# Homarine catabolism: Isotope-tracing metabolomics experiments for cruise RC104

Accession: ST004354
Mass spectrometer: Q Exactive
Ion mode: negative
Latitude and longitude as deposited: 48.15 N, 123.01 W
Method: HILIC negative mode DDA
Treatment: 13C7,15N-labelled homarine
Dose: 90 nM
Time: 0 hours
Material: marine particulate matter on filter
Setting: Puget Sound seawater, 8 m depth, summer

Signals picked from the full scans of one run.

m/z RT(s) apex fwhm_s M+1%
61.1150 1434 1.8e5 8 -
116.0242 1435 2.5e5 20 -
83.9928 1435 1.6e5 45 -
201.0774 1435 9.4e4 71 -
131.0351 1436 3.4e5 11 -
84.0190 1436 2.9e5 63 -
100.0027 1438 3.5e5 26 -
137.0345 1439 8.4e5 53 -
172.9759 1441 1.6e5 23 -
96.9588 1442 5.1e5 5 -
118.9407 1442 1.3e5 6 -
131.0351 1444 2.5e5 5 -
238.9482 1444 1.1e5 22 -
140.9645 1449 1.4e6 35 12
156.9421 1449 5.5e5 36 -
176.0457 1449 2.0e5 44 -
61.0167 1449 1.9e5 6 -
162.0299 1449 1.7e5 52 -
114.9851 1451 1.5e5 29 -
61.1150 1452 2.7e5 20 -
61.0005 1454 3.2e5 12 -
189.9576 1454 1.0e5 28 -
200.0570 1454 9.6e4 12 -
206.9367 1454 9.0e4 41 -
108.0271 1457 1.3e5 12 -
61.0167 1458 2.9e5 8 -
100.9979 1464 3.1e5 7 -
176.0456 1465 2.3e5 16 -
80.0128 1466 9.3e4 24 -
284.9051 1467 1.2e5 13 -
251.4209 1467 9.8e4 19 -
207.0882 1468 1.1e5 30 -
153.0659 1468 8.8e4 65 -
62.9960 1470 3.4e6 90 -
61.0168 1470 3.7e5 6 -
258.9091 1470 9.8e4 20 -
131.0351 1470 3.5e5 29 -
209.0674 1471 1.3e5 49 -
196.9350 1471 1.1e5 28 -
218.0678 1471 8.9e4 9 -
68.0129 1472 5.7e6 53 -
284.4070 1472 1.2e5 39 -
61.1150 1473 3.5e5 9 -
190.0614 1473 1.3e5 25 -
93.0445 1473 1.1e5 42 -
119.0351 1473 1.0e5 20 -
61.9954 1474 4.5e6 4 -
654.7838 1474 1.9e5 7 -
230.9238 1474 1.4e5 28 -
61.0362 1474 1.1e5 11 -
305.9198 1474 9.3e4 11 -
109.0143 1475 1.3e5 25 -
131.0451 1475 1.1e5 24 -
192.0407 1475 1.1e5 44 -
315.4013 1475 9.5e4 3 -
159.0401 1475 8.8e4 22 -
87.0438 1476 9.4e4 58 -
126.0378 1476 9.0e4 8 -
201.0775 1476 8.7e4 15 -
337.8872 1478 1.6e5 19 -
115.0388 1478 9.4e4 24 -
96.9870 1479 2.0e6 26 -
61.0007 1482 4.7e5 10 -
180.0770 1482 1.4e5 10 -
142.0247 1482 1.2e5 31 -
549.3179 1482 1.1e5 12 -
207.0517 1482 1.1e5 7 -
232.0835 1482 1.0e5 71 -
96.9870 1483 2.1e6 11 -
165.0772 1483 1.0e5 22 -
463.8483 1483 1.0e5 14 -
125.0708 1483 8.7e4 34 -
508.8473 1483 1.3e5 13 -
516.3319 1483 1.1e5 17 72
92.0129 1483 1.0e5 27 -
251.4212 1483 1.0e5 11 -
746.7511 1483 9.0e4 9 -
139.0138 1485 2.0e5 25 -
500.8153 1485 1.1e5 26 -
176.0569 1485 1.1e5 8 -
174.0664 1485 1.1e5 9 -
163.0504 1485 9.8e4 13 -
190.0727 1485 9.5e4 40 -
163.0252 1485 9.2e4 11 -
151.0138 1485 9.1e4 32 -
65.9972 1485 1.5e6 72 -
195.0517 1485 1.1e5 24 -
140.0342 1485 1.1e5 25 -
284.9050 1485 1.0e5 6 -
363.8863 1485 1.0e5 27 -
168.0769 1485 9.8e4 7 -
93.0275 1485 9.6e4 36 -
454.3518 1486 1.1e5 7 -
142.0400 1487 8.7e4 18 -
569.8135 1488 1.3e5 9 -
411.8836 1488 1.1e5 10 -
348.8934 1489 9.5e4 4 -
580.3120 1489 9.1e4 14 -
119.0351 1489 9.1e4 8 -
526.8410 1490 2.1e5 18 -
686.2763 1490 1.4e5 11 -
215.0093 1491 9.2e4 7 -
61.0169 1492 2.1e5 14 -
732.0917 1492 1.6e5 7 -
503.8237 1492 1.3e5 8 -
61.0165 1493 2.8e5 8 -
877.7066 1493 1.1e5 21 -
261.9177 1493 1.0e5 8 -
109.0030 1494 2.7e5 15 -
124.9821 1494 9.5e4 9 -
443.8518 1495 1.0e5 20 -
419.8669 1496 1.0e5 42 -
